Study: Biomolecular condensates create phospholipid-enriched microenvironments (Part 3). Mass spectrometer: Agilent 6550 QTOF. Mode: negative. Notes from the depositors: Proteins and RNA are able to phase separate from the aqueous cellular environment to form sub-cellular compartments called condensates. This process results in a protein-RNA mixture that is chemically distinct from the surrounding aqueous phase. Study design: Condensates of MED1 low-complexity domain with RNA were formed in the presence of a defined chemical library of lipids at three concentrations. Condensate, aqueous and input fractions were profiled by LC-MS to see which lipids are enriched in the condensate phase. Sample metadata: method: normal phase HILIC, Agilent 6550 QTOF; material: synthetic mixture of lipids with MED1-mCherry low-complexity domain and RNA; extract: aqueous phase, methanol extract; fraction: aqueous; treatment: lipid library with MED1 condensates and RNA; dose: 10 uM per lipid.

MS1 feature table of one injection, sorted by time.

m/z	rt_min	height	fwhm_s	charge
376.057	1.58	1.9e4	5	-
369.010	1.58	1.9e4	5	-
523.205	1.58	1.8e4	4	-
283.117	1.58	1.8e4	10	-
469.118	1.58	1.8e4	6	-
585.110	1.58	1.7e4	6	-
385.180	1.58	1.7e4	7	-
171.066	1.58	1.7e4	8	-
503.118	1.58	1.6e4	7	-
399.198	1.58	1.5e4	6	-
329.085	1.58	1.5e4	7	-
457.199	1.58	1.4e4	6	-
357.059	1.58	1.4e4	5	-
433.214	1.58	1.3e4	6	-
367.136	1.60	4.2e4	7	-
681.273	1.60	3.2e4	5	-
809.213	1.60	3.2e4	5	-
351.120	1.60	3.1e4	8	-
391.157	1.60	3.0e4	10	-
259.116	1.60	2.7e4	7	-
411.020	1.60	2.7e4	8	-
407.147	1.60	2.7e4	13	-
261.022	1.60	2.7e4	9	-
364.000	1.60	2.4e4	4	-
392.156	1.60	2.4e4	5	-
401.178	1.60	2.3e4	7	-
355.139	1.60	2.1e4	7	-
639.113	1.60	2.0e4	4	-
359.167	1.60	2.0e4	11	-
811.212	1.60	1.9e4	4	-
658.062	1.60	1.8e4	11	-
521.127	1.60	1.7e4	5	-
407.182	1.60	1.7e4	6	-
323.194	1.60	1.6e4	4	-
359.203	1.60	1.4e4	4	-
183.033	1.60	1.4e4	6	-
347.089	1.60	1.4e4	8	-
453.132	1.62	4.7e4	4	-
287.113	1.62	4.5e4	35	-
451.107	1.62	4.0e4	5	-
359.134	1.62	3.9e4	10	-
507.148	1.62	3.4e4	5	-
592.209	1.62	3.4e4	5	-
315.143	1.62	3.3e4	8	-
285.097	1.62	3.0e4	10	-
354.997	1.62	2.9e4	5	-
422.295	1.62	2.8e4	9	-
311.108	1.62	2.7e4	5	-
409.157	1.62	2.7e4	11	-
919.229	1.62	2.5e4	10	-
442.024	1.62	2.4e4	5	-
328.168	1.62	2.3e4	11	-
425.167	1.62	2.2e4	5	-
235.006	1.62	2.2e4	5	-
313.164	1.62	2.1e4	11	-
550.032	1.62	2.0e4	5	-
327.142	1.62	1.9e4	13	-
381.009	1.62	1.9e4	4	-
509.148	1.62	1.8e4	4	-
343.102	1.62	1.7e4	7	-
373.184	1.62	1.7e4	7	-
408.151	1.62	1.6e4	7	-
146.966	1.62	1.5e4	10	-
469.205	1.62	1.5e4	7	-
335.090	1.62	1.4e4	6	-
499.129	1.63	4.5e4	5	-
321.107	1.63	4.1e4	6	-
213.007	1.63	3.6e4	5	-
301.128	1.63	3.4e4	7	-
627.139	1.63	3.2e4	12	-
271.080	1.63	3.1e4	7	-
383.130	1.63	3.0e4	4	-
313.128	1.63	2.9e4	12	-
331.140	1.63	2.9e4	7	-
373.148	1.63	2.7e4	8	-
569.212	1.63	2.6e4	4	-
357.154	1.63	2.2e4	12	-
181.015	1.63	2.2e4	8	-
331.102	1.63	2.2e4	9	-
455.190	1.63	2.1e4	4	-
385.149	1.63	2.1e4	7	-
429.172	1.63	2.0e4	4	-
417.211	1.63	1.7e4	4	-
331.173	1.63	1.6e4	6	-
248.021	1.63	1.2e4	4	-
303.108	1.65	4.5e4	9	-
317.123	1.65	4.3e4	10	-
428.169	1.65	3.8e4	5	-
329.123	1.65	3.4e4	9	-
457.120	1.65	3.3e4	4	-
340.044	1.65	2.9e4	8	-
271.118	1.65	2.7e4	8	-
217.072	1.65	2.5e4	5	-
403.153	1.65	2.2e4	11	-
297.098	1.65	2.2e4	10	-
397.180	1.65	2.1e4	10	-
269.102	1.65	2.1e4	8	-
417.168	1.65	2.1e4	6	-
316.043	1.65	2.0e4	8	-
325.127	1.65	1.8e4	5	-
